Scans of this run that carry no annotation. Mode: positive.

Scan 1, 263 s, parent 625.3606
-----
393.970;42,
413.976;35,
455.987;31,
475.992;46,
477.990;71,
540.005;139,
541.007;57,
558.017;49,
622.028;999,
623.031;385
-----

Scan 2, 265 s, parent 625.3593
-----
393.971;35,
415.972;31,
477.988;51,
540.004;124,
541.009;32,
558.015;45,
622.028;999,
623.031;368
-----

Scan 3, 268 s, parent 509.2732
-----
144.079;686,
145.057;187,
168.101;417,
172.104;216,
180.102;999,
181.105;165,
257.161;184,
337.078;170,
367.175;192,
391.103;172
-----

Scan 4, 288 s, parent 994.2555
-----
373.180;90,
373.234;999,
374.239;340,
374.290;72,
391.236;66,
446.047;64,
559.535;69,
622.024;104,
644.010;332,
645.016;71
-----

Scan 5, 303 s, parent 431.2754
-----
85.063;135,
171.119;149,
199.146;157,
225.165;147,
244.912;168,
291.214;141,
355.259;172,
373.268;215,
429.263;310,
431.276;999
-----

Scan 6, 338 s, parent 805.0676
-----
357.278;603,
358.282;179,
413.265;999,
414.268;260,
415.280;783,
416.283;195,
431.246;164,
449.255;323,
450.261;182,
787.517;83
-----

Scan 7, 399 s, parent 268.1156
-----
84.962;120,
98.984;999,
136.930;175,
140.982;131,
143.998;112,
148.080;116,
150.892;105,
174.069;170,
201.129;123,
242.900;116
-----

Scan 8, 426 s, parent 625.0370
-----
393.970;52,
413.979;45,
455.986;36,
475.991;49,
477.989;60,
540.005;151,
541.008;47,
558.015;82,
622.029;999,
623.030;382
-----

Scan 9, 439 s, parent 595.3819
-----
128.958;51,
158.088;57,
189.079;46,
219.088;46,
301.141;62,
341.216;49,
349.830;52,
368.368;49,
376.869;51,
595.378;999
-----

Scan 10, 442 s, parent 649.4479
-----
90.065;64,
121.065;91,
231.063;64,
293.193;67,
295.017;63,
301.140;75,
365.098;70,
450.825;82,
466.979;70,
649.446;999
-----

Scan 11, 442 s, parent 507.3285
-----
171.063;84,
188.923;63,
237.082;90,
299.143;65,
380.160;70,
389.807;73,
421.246;78,
448.090;67,
476.210;67,
507.328;999
-----

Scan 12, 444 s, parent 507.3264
-----
82.944;87,
99.983;92,
171.065;136,
183.037;91,
185.022;88,
231.072;97,
240.088;102,
322.215;107,
449.218;85,
507.329;999
-----

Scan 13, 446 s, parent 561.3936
-----
147.911;107,
201.014;107,
222.877;100,
254.104;112,
277.044;118,
427.298;118,
475.902;116,
493.020;107,
538.259;107,
561.394;999
-----

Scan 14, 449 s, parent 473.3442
-----
112.052;154,
187.107;125,
223.064;139,
254.100;131,
255.214;154,
357.175;143,
359.297;158,
371.818;151,
470.329;154,
473.345;999
-----

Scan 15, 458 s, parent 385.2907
-----
82.030;111,
98.972;92,
123.994;92,
142.993;98,
162.068;73,
184.981;87,
324.321;120,
330.978;74,
383.203;74,
385.291;999
-----

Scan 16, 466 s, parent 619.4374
-----
393.970;210,
413.977;121,
415.973;176,
455.985;193,
475.992;162,
477.987;356,
540.005;999,
541.005;112,
558.018;264,
619.437;333
-----

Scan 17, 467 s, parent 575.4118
-----
144.904;41,
209.974;35,
251.089;36,
252.044;37,
254.097;39,
296.833;36,
316.937;47,
357.156;43,
428.088;45,
575.410;999
-----

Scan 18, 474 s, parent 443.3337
-----
123.080;59,
135.117;67,
151.012;63,
185.008;61,
251.118;55,
298.043;65,
347.150;54,
369.835;57,
423.183;55,
443.334;999
-----

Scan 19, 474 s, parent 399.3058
-----
115.964;91,
116.975;73,
125.975;73,
149.018;70,
155.068;78,
159.085;66,
180.095;78,
187.102;72,
363.008;74,
399.307;999
-----

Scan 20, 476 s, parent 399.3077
-----
115.963;348,
163.016;143,
165.104;154,
168.018;143,
217.039;137,
227.155;222,
312.303;141,
333.830;166,
393.964;182,
399.306;999
-----

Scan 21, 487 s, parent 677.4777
-----
80.946;86,
116.082;114,
174.100;119,
256.875;88,
257.018;103,
264.945;92,
265.178;99,
276.095;115,
478.995;89,
677.483;999
-----

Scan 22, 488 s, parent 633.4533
-----
133.084;68,
147.991;85,
199.105;88,
203.170;90,
279.225;66,
305.257;73,
306.877;70,
353.929;70,
367.838;62,
633.454;999
-----

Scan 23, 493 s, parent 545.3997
-----
80.951;80,
164.925;59,
172.882;57,
288.899;64,
306.136;57,
322.854;69,
335.715;61,
347.172;56,
494.009;78,
545.401;999
-----

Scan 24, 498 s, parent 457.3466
-----
173.076;80,
184.886;99,
207.006;78,
240.930;80,
245.108;86,
294.031;86,
297.018;80,
312.904;107,
358.235;82,
457.349;999
-----

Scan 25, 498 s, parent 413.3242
-----
93.073;96,
101.075;73,
151.076;73,
164.917;84,
175.093;80,
180.982;81,
213.928;73,
227.927;78,
351.352;81,
413.324;999
-----

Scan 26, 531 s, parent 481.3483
-----
121.039;56,
163.069;73,
172.097;65,
213.140;65,
219.059;77,
241.928;65,
348.816;59,
390.227;57,
443.841;57,
481.348;999
-----

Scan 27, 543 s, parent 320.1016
-----
131.075;117,
176.144;545,
177.147;122,
185.117;119,
212.088;119,
252.115;999,
253.120;157,
254.113;243,
274.050;134,
278.140;119
-----

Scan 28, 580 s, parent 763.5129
-----
100.094;92,
101.071;999,
102.070;84,
191.905;87,
245.071;110,
271.116;93,
285.810;87,
495.265;109,
607.382;127,
663.451;121
-----

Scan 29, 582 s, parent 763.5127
-----
99.094;81,
101.071;999,
102.073;221,
103.074;70,
170.027;75,
233.070;78,
258.921;74,
280.066;70,
409.266;72,
663.451;107
-----

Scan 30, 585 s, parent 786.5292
-----
123.096;237,
124.087;999,
125.087;184,
284.816;159,
495.270;181,
496.257;152,
551.329;200,
607.382;137,
608.389;187,
663.448;111
-----

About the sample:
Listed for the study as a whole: Homo sapiens, Rattus norvegicus
Mass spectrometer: maXis
Preparation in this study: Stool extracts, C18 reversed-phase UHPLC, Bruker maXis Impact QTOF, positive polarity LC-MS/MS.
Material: stool
Method: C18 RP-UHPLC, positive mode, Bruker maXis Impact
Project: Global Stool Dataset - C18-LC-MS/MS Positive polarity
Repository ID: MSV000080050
